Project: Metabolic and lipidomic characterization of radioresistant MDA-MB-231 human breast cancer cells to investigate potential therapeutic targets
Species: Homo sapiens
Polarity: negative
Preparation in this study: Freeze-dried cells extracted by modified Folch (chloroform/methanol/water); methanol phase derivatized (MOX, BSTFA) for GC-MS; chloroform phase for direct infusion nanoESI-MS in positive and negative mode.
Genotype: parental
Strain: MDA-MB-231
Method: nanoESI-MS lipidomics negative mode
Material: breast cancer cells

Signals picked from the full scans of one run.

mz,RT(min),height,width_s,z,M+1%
788.6,0.02,8.2e3,1,1,59
587.0,0.02,7.9e3,4,-,-
565.0,0.02,1.3e4,3,-,-
565.2,0.03,1.1e4,3,-,-
584.4,0.04,7.6e3,1,-,-
585.2,0.04,1.2e4,2,-,-
564.8,0.04,9.1e3,2,-,-
594.4,0.04,8.5e3,2,-,-
563.0,0.06,1.8e4,4,-,-
785.8,0.06,1.0e4,6,-,-
536.4,0.06,7.1e3,1,-,-
562.4,0.06,7.1e3,1,-,-
537.2,0.07,1.3e4,3,-,-
584.3,0.08,1.0e4,3,-,-
788.6,0.08,9.5e3,3,-,-
788.0,0.08,6.7e3,3,-,-
536.6,0.08,9.8e3,3,-,-
594.3,0.08,1.0e4,3,-,-
586.7,0.08,7.8e3,4,-,-
563.3,0.09,1.6e4,2,-,-
564.0,0.09,1.1e4,5,-,-
534.8,0.09,8.7e3,4,-,-
563.0,0.09,1.7e4,8,-,-
885.5,0.09,1.0e4,4,1,61
562.2,0.09,9.5e3,9,-,-
586.7,0.09,8.3e3,19,-,-
537.0,0.09,1.4e4,4,-,-
565.0,0.09,1.3e4,5,-,-
536.2,0.09,6.8e3,1,-,-
760.6,0.10,7.8e3,1,-,-
561.0,0.10,7.6e3,3,-,-
610.4,0.10,7.1e3,9,-,-
584.8,0.10,1.2e4,6,-,-
566.3,0.10,7.6e3,2,-,-
564.7,0.11,8.9e3,3,-,-
788.1,0.11,8.4e3,2,-,-
535.1,0.11,1.1e4,10,-,-
584.3,0.11,7.8e3,3,-,-
760.4,0.12,8.0e3,2,-,-
586.3,0.12,7.8e3,3,-,-
586.1,0.12,7.6e3,4,-,-
788.6,0.12,8.8e3,1,-,-
566.1,0.13,8.4e3,14,-,-
537.2,0.13,1.4e4,3,1,38
885.6,0.14,1.0e4,4,-,-
587.0,0.14,7.6e3,3,-,-
561.1,0.14,8.2e3,11,-,-
747.6,0.14,7.6e3,6,-,-
760.4,0.14,8.4e3,2,-,-
563.8,0.14,9.4e3,6,-,-
595.1,0.14,7.1e3,11,-,-
534.6,0.15,7.9e3,1,-,-
584.2,0.15,9.4e3,11,-,-
760.0,0.15,8.7e3,8,1,74
566.4,0.16,7.1e3,2,-,-
564.9,0.16,1.1e4,4,-,-
761.0,0.16,7.4e3,6,-,-
561.8,0.16,7.4e3,9,-,-
564.1,0.16,1.1e4,11,-,-
788.5,0.17,1.0e4,8,1,32
760.5,0.17,7.5e3,1,-,-
565.8,0.18,7.1e3,2,-,-
586.0,0.18,7.0e3,11,-,-
608.9,0.18,6.8e3,5,-,-
536.8,0.18,1.4e4,3,-,-
616.0,0.18,7.0e3,6,1,50
610.1,0.18,7.1e3,9,-,-
587.0,0.18,8.3e3,5,1,47
787.0,0.19,8.8e3,3,-,-
584.8,0.19,1.2e4,15,-,-
564.4,0.19,1.0e4,4,-,-
788.7,0.19,9.4e3,2,-,-
760.1,0.19,8.4e3,7,-,-
534.9,0.20,1.1e4,3,-,-
584.5,0.20,1.1e4,6,-,-
760.5,0.20,7.5e3,2,-,-
535.1,0.21,1.1e4,9,-,-
561.0,0.21,8.7e3,11,-,-
785.6,0.22,1.0e4,1,-,-
566.3,0.22,7.3e3,1,-,-
885.7,0.22,9.7e3,2,1,55
565.4,0.22,7.8e3,1,-,-
747.6,0.22,7.0e3,1,-,-
785.5,0.23,8.1e3,2,-,-
887.6,0.23,7.4e3,5,1,63
536.0,0.23,6.7e3,7,-,-
585.2,0.23,1.1e4,3,-,-
568.2,0.24,7.4e3,8,1,49
586.2,0.24,7.9e3,7,-,-
885.6,0.24,1.1e4,13,-,-
561.5,0.25,6.7e3,2,-,-
594.0,0.25,9.3e3,3,-,-
563.7,0.25,1.2e4,1,-,-
565.1,0.25,1.1e4,14,-,-
536.2,0.26,7.9e3,10,-,-
563.1,0.26,1.9e4,6,-,-
587.0,0.26,7.6e3,6,-,-
566.1,0.26,7.9e3,3,-,-
787.3,0.26,7.7e3,10,-,-
863.7,0.27,6.7e3,6,-,-
585.4,0.28,1.0e4,2,-,-
536.7,0.28,1.0e4,2,-,-
760.0,0.28,7.6e3,4,-,-
887.6,0.28,7.3e3,6,-,-
565.2,0.28,1.0e4,3,-,-
566.1,0.28,7.4e3,4,1,45
563.0,0.29,1.8e4,12,-,-
788.6,0.29,9.3e3,1,-,-
565.0,0.30,1.1e4,5,1,50
759.9,0.30,8.3e3,4,-,-
586.8,0.30,8.0e3,8,-,-
788.3,0.30,9.9e3,7,-,-
535.2,0.30,9.2e3,2,-,-
760.2,0.30,9.0e3,15,-,-
562.4,0.30,8.8e3,2,-,-
789.0,0.31,6.7e3,3,-,-
585.9,0.32,7.1e3,6,-,-
585.6,0.32,7.7e3,3,-,-
584.2,0.32,7.3e3,2,-,-
536.1,0.33,8.5e3,8,-,-
562.5,0.33,1.2e4,2,-,-
760.3,0.33,8.4e3,7,-,-
537.2,0.33,1.2e4,1,-,-
785.7,0.33,9.5e3,2,-,-
563.3,0.33,1.7e4,2,-,-
565.1,0.33,1.2e4,7,-,-
584.8,0.33,1.2e4,10,-,-
535.3,0.33,1.0e4,4,-,-
887.6,0.33,7.1e3,5,-,-
786.7,0.34,1.1e4,13,-,-
561.2,0.35,8.2e3,8,-,-
534.5,0.35,6.8e3,4,-,-
562.3,0.35,8.2e3,5,-,-
563.7,0.36,9.0e3,3,-,-
537.1,0.36,1.4e4,17,-,-
786.4,0.36,1.2e4,10,-,-
566.1,0.36,8.6e3,13,-,-
536.3,0.36,1.0e4,5,-,-
563.2,0.36,1.4e4,1,-,-
788.4,0.36,1.1e4,8,-,-
594.2,0.36,1.2e4,4,-,-
586.8,0.36,7.7e3,5,-,-
584.9,0.37,1.2e4,1,1,54
787.9,0.38,8.9e3,8,-,-
536.5,0.38,7.6e3,1,-,-
887.6,0.38,7.3e3,5,1,58
786.2,0.38,1.3e4,19,-,-
535.2,0.39,1.1e4,1,-,-
563.3,0.39,1.5e4,1,-,-
611.1,0.39,6.9e3,13,-,-
596.1,0.39,6.8e3,3,-,-
786.0,0.39,1.3e4,7,-,-
564.3,0.39,1.2e4,3,-,-
565.3,0.39,1.0e4,2,-,-
785.6,0.40,9.5e3,5,-,-
537.3,0.40,1.1e4,2,-,-
747.6,0.40,7.5e3,6,-,-
536.1,0.41,8.9e3,5,-,-
587.0,0.41,8.5e3,10,1,49
564.1,0.41,1.1e4,12,-,-
535.0,0.41,1.2e4,21,-,-
610.6,0.41,6.7e3,3,-,-
559.0,0.42,7.4e3,4,-,-
788.5,0.42,1.1e4,10,-,-
565.2,0.42,1.1e4,3,-,-
585.9,0.43,7.8e3,16,-,-
610.4,0.43,7.0e3,19,-,-
585.5,0.43,8.1e3,2,-,-
885.6,0.44,1.1e4,6,1,56
564.9,0.44,1.2e4,5,-,-
760.3,0.44,9.3e3,11,-,-
563.0,0.44,1.9e4,8,-,-
564.4,0.44,9.9e3,1,-,-
561.5,0.44,8.3e3,17,-,-
587.2,0.44,6.8e3,2,-,-
536.6,0.45,1.0e4,1,-,-
584.3,0.45,8.4e3,4,-,-
786.2,0.45,1.1e4,1,-,-
759.9,0.45,7.1e3,2,-,-
885.6,0.46,9.6e3,6,-,-
536.7,0.46,9.5e3,1,-,-
786.2,0.46,1.2e4,3,-,-
564.0,0.46,1.1e4,11,-,-
584.7,0.46,1.3e4,10,-,-
594.3,0.47,1.1e4,3,-,-
535.3,0.47,1.0e4,3,-,-
565.3,0.47,8.3e3,1,-,-
608.8,0.47,6.8e3,16,-,-
537.1,0.47,1.2e4,3,-,-
561.9,0.47,8.0e3,9,-,-
563.3,0.48,1.5e4,2,-,-
788.1,0.48,9.3e3,3,-,-
760.7,0.48,7.1e3,2,-,-
561.1,0.48,7.9e3,5,-,-
562.7,0.48,1.4e4,2,-,-
594.1,0.48,1.1e4,7,1,47
885.6,0.48,9.3e3,4,-,-
566.2,0.48,8.4e3,8,-,-
585.1,0.49,1.4e4,12,-,-
561.7,0.49,7.9e3,22,-,-
